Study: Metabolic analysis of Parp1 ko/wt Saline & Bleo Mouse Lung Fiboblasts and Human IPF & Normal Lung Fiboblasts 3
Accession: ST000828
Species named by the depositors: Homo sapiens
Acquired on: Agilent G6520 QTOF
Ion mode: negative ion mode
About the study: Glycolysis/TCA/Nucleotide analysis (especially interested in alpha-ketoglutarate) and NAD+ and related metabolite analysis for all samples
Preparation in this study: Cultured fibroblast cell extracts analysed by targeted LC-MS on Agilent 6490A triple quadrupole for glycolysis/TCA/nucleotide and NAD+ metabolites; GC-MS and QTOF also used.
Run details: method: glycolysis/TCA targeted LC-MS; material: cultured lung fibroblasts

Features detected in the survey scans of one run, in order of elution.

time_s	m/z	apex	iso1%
1467	134.893	6.5e2	-
1467	337.899	6.3e2	-
1468	176.044	1.1e3	-
1468	311.912	6.5e2	-
1469	214.913	7.3e2	-
1469	331.920	6.8e2	-
1469	1034.992	6.8e2	-
1470	234.922	1.3e3	-
1470	192.901	7.6e2	-
1471	276.931	7.5e2	-
1471	287.913	7.5e2	-
1471	121.033	6.8e2	-
1471	331.916	6.4e2	-
1472	325.016	6.8e2	-
1473	259.919	9.9e2	-
1474	233.923	1.3e3	-
1474	257.923	1.1e3	-
1475	208.073	7.2e2	-
1475	284.265	6.7e2	-
1476	882.024	6.7e2	-
1477	311.908	7.9e2	-
1478	1005.970	1.0e3	-
1478	335.901	6.8e2	-
1479	261.056	1.3e3	-
1479	958.232	6.8e2	-
1479	132.938	6.7e2	-
1479	287.910	6.7e2	-
1481	270.930	7.7e2	-
1482	193.053	1.0e3	-
1482	121.029	6.5e2	-
1483	1008.000	6.7e2	-
1483	173.078	6.2e2	-
1484	310.900	8.0e2	-
1486	257.925	1.1e3	-
1486	176.047	8.4e2	-
1487	241.217	6.4e2	-
1488	299.006	6.8e2	-
1488	248.040	6.6e2	-
1489	337.896	7.2e2	-
1489	263.050	6.0e2	-
1490	248.968	6.5e2	-
1491	191.019	1.0e3	-
1492	984.005	1.4e3	-
1492	292.890	1.4e3	-
1492	209.933	1.1e3	-
1492	116.967	8.8e2	-
1493	1034.989	7.1e2	-
1493	94.981	6.7e2	-
1495	314.907	1.2e3	-
1495	1080.010	7.6e2	-
1495	311.910	7.4e2	-
1495	338.896	6.6e2	-
1495	364.890	5.9e2	-
1496	285.094	8.4e2	-
1496	260.916	6.1e2	-
1498	270.881	6.5e2	-
1498	396.859	6.3e2	-
1499	284.268	7.6e2	-
1499	194.904	6.8e2	-
1499	223.018	5.9e2	-
1500	176.044	1.1e3	-
1500	209.936	1.0e3	-
1500	1063.021	1.0e3	-
1500	487.285	6.1e2	-
1500	313.909	5.8e2	-
1501	331.914	7.8e2	-
1502	193.053	1.0e3	-
1504	335.904	6.1e2	-
1506	248.970	8.6e2	-
1506	329.920	5.8e2	-
1507	223.021	5.9e2	-
1508	276.930	6.7e2	-
1508	192.956	6.4e2	-
1510	152.937	6.8e2	-
1511	1031.013	1.5e3	-
1511	313.906	6.9e2	-
1513	246.886	7.4e2	-
1513	115.075	6.4e2	-
1514	234.923	1.1e3	-
1514	257.816	5.9e2	-
1514	693.969	5.9e2	-
1516	94.980	7.0e2	-
1517	248.973	6.1e2	-
1518	364.886	7.3e2	-
1518	281.248	6.6e2	-
1519	261.058	1.3e3	-
1520	263.047	6.3e2	-
1520	121.032	5.8e2	-
1521	156.942	9.2e2	-
1521	311.909	6.4e2	-
1523	132.937	7.3e2	-
1524	292.890	1.3e3	-
1524	193.054	6.9e2	-
1525	234.921	1.2e3	-
1525	171.135	6.6e2	-
1525	487.288	6.0e2	-
1525	325.012	5.9e2	-
1526	306.075	1.0e3	-
1526	287.911	8.3e2	-
1526	186.973	8.1e2	-
